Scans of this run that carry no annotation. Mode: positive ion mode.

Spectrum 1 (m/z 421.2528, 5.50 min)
421.256 : 999;
419.225 : 341;
328.217 : 229;
133.085 : 204;
149.023 : 166;
152.056 : 95;
177.111 : 68;
99.043 : 56;
328.719 : 53;
122.064 : 43;
330.213 : 42;
155.070 : 40;
159.093 : 39;
129.053 : 37;
144.078 : 36;
188.070 : 36;
205.095 : 34;
111.043 : 31;
127.146 : 27;
330.717 : 25;
219.123 : 24;
166.091 : 23

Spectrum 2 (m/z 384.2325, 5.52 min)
134.026 : 999;
133.085 : 263;
102.066 : 104;
177.112 : 101;
173.042 : 98;
124.079 : 87;
147.079 : 79;
348.777 : 75;
165.999 : 62;
155.098 : 60;
119.085 : 51;
326.243 : 51;
213.160 : 49;
136.023 : 45;
185.163 : 41;
135.029 : 37;
357.297 : 35;
142.085 : 34;
146.093 : 34;
136.974 : 34;
100.110 : 33;
114.090 : 32

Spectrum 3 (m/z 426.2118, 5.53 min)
133.085 : 999;
122.064 : 298;
177.112 : 268;
144.077 : 260;
111.043 : 212;
99.043 : 204;
155.070 : 190;
166.091 : 168;
426.215 : 162;
423.254 : 148;
100.051 : 128;
131.069 : 116;
219.123 : 108;
129.054 : 90;
175.096 : 89;
241.136 : 88;
102.066 : 85;
263.148 : 85;
423.754 : 71;
136.062 : 69;
197.111 : 64;
221.139 : 59

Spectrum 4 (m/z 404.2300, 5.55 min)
133.086 : 999;
102.066 : 622;
177.112 : 335;
155.099 : 305;
124.080 : 255;
400.749 : 172;
147.079 : 125;
221.139 : 104;
199.125 : 97;
146.094 : 91;
111.042 : 82;
392.234 : 82;
144.077 : 74;
401.252 : 73;
111.073 : 73;
137.047 : 64;
131.071 : 59;
119.085 : 53;
134.087 : 52;
401.751 : 49;
122.064 : 46;
134.027 : 46

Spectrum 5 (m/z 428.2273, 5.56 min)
428.231 : 999;
133.085 : 84;
144.077 : 49;
177.113 : 48;
425.222 : 48;
426.217 : 47;
166.090 : 46;
188.104 : 32;
425.724 : 30;
426.717 : 26;
122.064 : 22;
210.115 : 16;
221.138 : 15;
215.107 : 13;
111.043 : 12;
232.130 : 11;
99.043 : 10;
175.097 : 9;
417.238 : 9;
254.144 : 8;
263.152 : 7;
417.739 : 7

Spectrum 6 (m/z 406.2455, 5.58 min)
133.085 : 999;
102.066 : 442;
177.112 : 354;
124.080 : 313;
155.098 : 226;
146.093 : 143;
221.138 : 89;
199.125 : 64;
111.072 : 58;
134.089 : 50;
168.107 : 43;
178.115 : 25;
131.069 : 24

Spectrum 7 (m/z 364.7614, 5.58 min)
118.068 : 999;
100.111 : 531;
357.297 : 307;
114.091 : 224;
364.766 : 218;
142.086 : 211;
231.153 : 170;
217.137 : 106;
134.027 : 100;
128.107 : 96;
156.101 : 90;
358.300 : 72;
343.282 : 69;
259.147 : 66;
199.180 : 62;
244.211 : 60;
227.180 : 59;
131.128 : 32;
358.217 : 31;
119.070 : 30;
230.197 : 26;
361.121 : 26

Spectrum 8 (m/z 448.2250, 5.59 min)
133.085 : 999;
448.228 : 420;
177.112 : 325;
144.077 : 263;
99.043 : 235;
111.043 : 205;
122.064 : 204;
166.091 : 176;
155.070 : 151;
263.150 : 133;
297.075 : 122;
219.123 : 120;
100.051 : 111;
241.138 : 107;
175.097 : 92;
188.104 : 84;
131.069 : 83;
155.099 : 83;
102.066 : 71;
221.139 : 71;
129.054 : 67;
104.052 : 61

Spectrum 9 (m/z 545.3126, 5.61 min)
326.244 : 999;
133.085 : 594;
177.112 : 216;
327.247 : 175;
309.179 : 160;
213.158 : 132;
155.069 : 106;
195.123 : 89;
111.043 : 70;
287.150 : 65;
113.060 : 57;
199.097 : 55;
243.122 : 54;
371.228 : 54;
239.150 : 52;
221.139 : 52;
331.177 : 51;
542.388 : 49;
99.043 : 46;
178.115 : 46;
327.202 : 46;
375.204 : 45

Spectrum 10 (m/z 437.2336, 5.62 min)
435.220 : 999;
133.085 : 573;
166.073 : 531;
166.053 : 399;
435.723 : 313;
157.065 : 310;
177.112 : 233;
144.079 : 184;
433.208 : 180;
229.087 : 148;
435.307 : 111;
126.052 : 109;
167.076 : 106;
321.179 : 104;
425.222 : 104;
134.089 : 101;
149.026 : 101;
221.146 : 99;
433.702 : 98;
415.248 : 90;
134.026 : 85;
328.216 : 85

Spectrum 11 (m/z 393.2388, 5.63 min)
326.244 : 999;
100.111 : 743;
185.165 : 737;
355.786 : 662;
213.162 : 558;
142.085 : 537;
149.023 : 416;
393.243 : 413;
343.282 : 363;
121.050 : 352;
183.081 : 349;
356.291 : 338;
199.182 : 336;
128.105 : 333;
114.090 : 328;
157.064 : 293;
357.298 : 280;
391.307 : 270;
327.248 : 267;
227.175 : 236;
391.179 : 216;
230.197 : 190

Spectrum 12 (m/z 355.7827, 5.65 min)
100.111 : 999;
128.106 : 277;
156.101 : 231;
114.091 : 168;
227.176 : 145;
199.181 : 133;
355.786 : 126;
142.086 : 123;
354.276 : 107;
340.261 : 71;
101.114 : 69;
343.282 : 55;
241.191 : 50;
244.213 : 41;
213.196 : 36;
230.197 : 32;
131.128 : 26;
129.109 : 23;
157.105 : 21

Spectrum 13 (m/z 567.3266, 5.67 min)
133.085 : 999;
177.112 : 393;
567.326 : 261;
195.122 : 132;
239.148 : 116;
111.043 : 108;
199.096 : 108;
243.123 : 101;
155.070 : 101;
287.149 : 99;
175.098 : 89;
421.255 : 86;
131.070 : 78;
327.200 : 77;
283.174 : 74;
134.089 : 74;
113.059 : 70;
151.096 : 69;
371.229 : 66;
415.254 : 66;
331.176 : 63;
219.123 : 59

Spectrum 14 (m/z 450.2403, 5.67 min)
450.244 : 999;
302.150 : 73;
144.077 : 52;
133.085 : 45;
447.237 : 35;
166.090 : 28;
448.229 : 26;
188.103 : 23;
177.113 : 22;
217.134 : 21;
303.153 : 20;
447.737 : 19;
120.079 : 16;
245.129 : 14;
439.253 : 14;
205.098 : 12;
210.117 : 12;
157.064 : 11;
254.142 : 10;
448.731 : 9;
232.130 : 8;
439.758 : 8

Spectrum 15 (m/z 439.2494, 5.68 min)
133.085 : 999;
144.076 : 710;
166.090 : 641;
177.112 : 403;
188.102 : 384;
166.053 : 167;
221.138 : 159;
210.117 : 143;
155.098 : 101;
102.067 : 99;
232.130 : 94;
350.228 : 89;
439.251 : 85;
124.080 : 84;
125.070 : 76;
122.062 : 67;
350.727 : 49;
134.089 : 48;
149.026 : 39;
254.141 : 39;
199.123 : 38;
229.085 : 38

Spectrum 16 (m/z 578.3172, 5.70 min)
133.086 : 999;
578.315 : 597;
576.266 : 468;
177.112 : 325;
393.210 : 261;
421.257 : 261;
481.262 : 259;
437.233 : 252;
239.150 : 241;
111.042 : 206;
261.133 : 205;
217.103 : 204;
243.122 : 197;
525.290 : 184;
349.184 : 182;
301.151 : 179;
574.303 : 154;
574.806 : 147;
305.155 : 136;
199.098 : 131;
244.127 : 131;
95.047 : 128

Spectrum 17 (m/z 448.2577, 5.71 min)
302.150 : 999;
133.085 : 783;
177.112 : 318;
102.066 : 287;
124.079 : 198;
144.076 : 196;
245.128 : 192;
120.080 : 177;
217.133 : 175;
188.102 : 156;
155.098 : 155;
166.089 : 141;
205.097 : 139;
303.153 : 124;
210.115 : 103;
439.253 : 103;
232.131 : 103;
446.191 : 94;
199.126 : 93;
188.069 : 88;
445.184 : 86;
221.138 : 79

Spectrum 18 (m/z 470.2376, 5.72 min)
133.085 : 999;
177.112 : 429;
470.241 : 399;
166.090 : 265;
144.077 : 207;
122.064 : 178;
188.104 : 151;
155.069 : 144;
111.043 : 143;
131.069 : 129;
263.150 : 120;
221.140 : 99;
285.162 : 92;
210.117 : 86;
241.136 : 84;
461.266 : 82;
232.132 : 75;
175.095 : 73;
113.058 : 71;
100.051 : 68;
102.065 : 64;
219.123 : 63

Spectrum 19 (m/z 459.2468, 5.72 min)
133.085 : 999;
144.076 : 859;
166.090 : 482;
188.103 : 456;
177.112 : 434;
457.233 : 244;
210.116 : 190;
232.128 : 173;
221.138 : 164;
102.066 : 130;
254.141 : 104;
155.098 : 83;
199.124 : 81;
124.080 : 70;
122.064 : 65;
457.736 : 62;
134.088 : 56;
146.092 : 56;
265.166 : 45;
131.069 : 45;
117.090 : 43;
178.116 : 43

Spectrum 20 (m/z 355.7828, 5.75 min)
100.111 : 999;
128.106 : 246;
156.101 : 188;
227.176 : 112;
355.786 : 108;
340.260 : 102;
142.086 : 98;
114.091 : 97;
199.181 : 86;
354.275 : 85;
185.165 : 66;
244.213 : 66;
101.114 : 58;
213.161 : 44;
157.065 : 36;
114.127 : 35;
241.191 : 33;
213.196 : 31;
131.128 : 26;
343.282 : 22

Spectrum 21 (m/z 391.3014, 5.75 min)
142.085 : 999;
326.244 : 733;
114.090 : 636;
213.160 : 539;
185.164 : 518;
391.304 : 352;
343.280 : 342;
327.247 : 192;
285.227 : 178;
100.110 : 100;
227.175 : 95;
378.729 : 89;
340.258 : 87;
344.283 : 82;
233.163 : 74;
196.132 : 69;
143.091 : 67;
214.161 : 66;
115.093 : 65;
121.051 : 64;
120.080 : 60;
285.729 : 59

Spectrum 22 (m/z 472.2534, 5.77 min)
472.257 : 999;
133.085 : 147;
470.087 : 51;
469.751 : 46;
157.065 : 45;
210.115 : 44;
470.236 : 36;
469.245 : 34;
188.102 : 32;
144.076 : 29;
166.089 : 28;
461.273 : 28;
158.066 : 27;
177.111 : 26;
232.129 : 25;
265.166 : 22;
470.743 : 19;
221.139 : 18;
254.139 : 18;
143.116 : 17;
259.132 : 17;
199.125 : 16

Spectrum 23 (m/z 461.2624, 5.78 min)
144.076 : 999;
133.085 : 745;
166.090 : 616;
188.102 : 579;
177.111 : 403;
210.115 : 228;
461.261 : 178;
155.099 : 144;
232.130 : 131;
199.127 : 111;
102.065 : 106;
124.080 : 104;
221.140 : 102;
185.164 : 91;
371.262 : 91;
254.140 : 85;
146.093 : 73;
219.126 : 68;
379.748 : 67;
277.691 : 62;
99.041 : 57;
458.248 : 57

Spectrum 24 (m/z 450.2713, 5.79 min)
133.085 : 999;
447.175 : 789;
177.112 : 397;
102.066 : 373;
155.098 : 299;
448.177 : 251;
124.080 : 228;
425.189 : 162;
429.162 : 108;
272.127 : 102;
221.140 : 91;
146.093 : 84;
199.125 : 80;
250.145 : 71;
302.153 : 70;
426.192 : 66;
188.070 : 57;
391.081 : 55;
224.148 : 54;
245.130 : 50;
195.119 : 49;
405.232 : 47

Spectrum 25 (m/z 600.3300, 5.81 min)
133.086 : 999;
525.978 : 962;
177.112 : 626;
425.191 : 381;
600.333 : 361;
131.068 : 257;
437.235 : 236;
305.158 : 224;
326.209 : 211;
111.043 : 203;
466.012 : 187;
160.045 : 182;
596.641 : 178;
274.112 : 174;
211.148 : 170;
485.534 : 158;
116.071 : 153;
449.177 : 149;
217.107 : 145;
304.670 : 145;
597.277 : 145;
246.124 : 141

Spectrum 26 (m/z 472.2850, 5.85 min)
133.085 : 999;
157.064 : 793;
177.112 : 429;
102.066 : 329;
155.099 : 323;
260.074 : 286;
158.068 : 251;
124.080 : 247;
221.139 : 188;
261.077 : 165;
146.093 : 133;
199.124 : 96;
243.152 : 84;
226.086 : 82;
111.072 : 81;
168.106 : 78;
262.072 : 77;
134.026 : 68;
469.220 : 64;
131.069 : 60;
129.070 : 59;
134.088 : 53

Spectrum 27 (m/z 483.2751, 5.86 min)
133.085 : 999;
166.090 : 612;
144.076 : 472;
177.112 : 412;
188.102 : 405;
155.098 : 179;
210.115 : 168;
221.137 : 155;
102.066 : 134;
232.127 : 130;
254.143 : 116;
131.070 : 79;
124.081 : 73;
459.240 : 71;
157.079 : 68;
399.263 : 68;
481.251 : 68;
309.189 : 64;
157.063 : 58;
276.156 : 56;
199.125 : 55;
122.063 : 52

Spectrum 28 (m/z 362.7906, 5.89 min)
100.111 : 999;
128.106 : 350;
156.101 : 278;
362.794 : 132;
199.180 : 127;
354.276 : 124;
241.191 : 76;
101.114 : 73;
244.213 : 72;
227.177 : 69;
114.091 : 42;
213.195 : 35;
357.297 : 35;
355.281 : 30;
142.086 : 26;
129.110 : 24;
131.129 : 21

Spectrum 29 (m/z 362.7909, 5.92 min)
100.111 : 999;
128.106 : 244;
156.102 : 155;
362.794 : 124;
354.277 : 99;
199.180 : 74;
227.176 : 69;
101.114 : 66;
357.298 : 56;
244.213 : 47;
241.191 : 45;
114.091 : 34;
142.086 : 33;
213.197 : 29;
355.280 : 22;
200.183 : 20

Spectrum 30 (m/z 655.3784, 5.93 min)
133.085 : 999;
177.112 : 430;
239.148 : 118;
131.069 : 102;
155.070 : 91;
195.122 : 82;
283.175 : 81;
221.138 : 81;
331.175 : 77;
327.201 : 77;
243.122 : 75;
287.148 : 71;
175.096 : 70;
113.058 : 62;
371.227 : 58;
178.116 : 57;
375.200 : 55;
415.253 : 51;
199.096 : 49;
111.043 : 44;
134.089 : 43;
459.280 : 38

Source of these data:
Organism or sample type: Photorhabdus or Xenorhabdus
Instrument: impact
Preparation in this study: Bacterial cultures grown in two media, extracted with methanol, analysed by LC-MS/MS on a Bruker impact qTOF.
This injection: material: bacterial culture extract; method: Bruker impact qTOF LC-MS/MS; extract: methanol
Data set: PhotoXeno Thai screen
Accession: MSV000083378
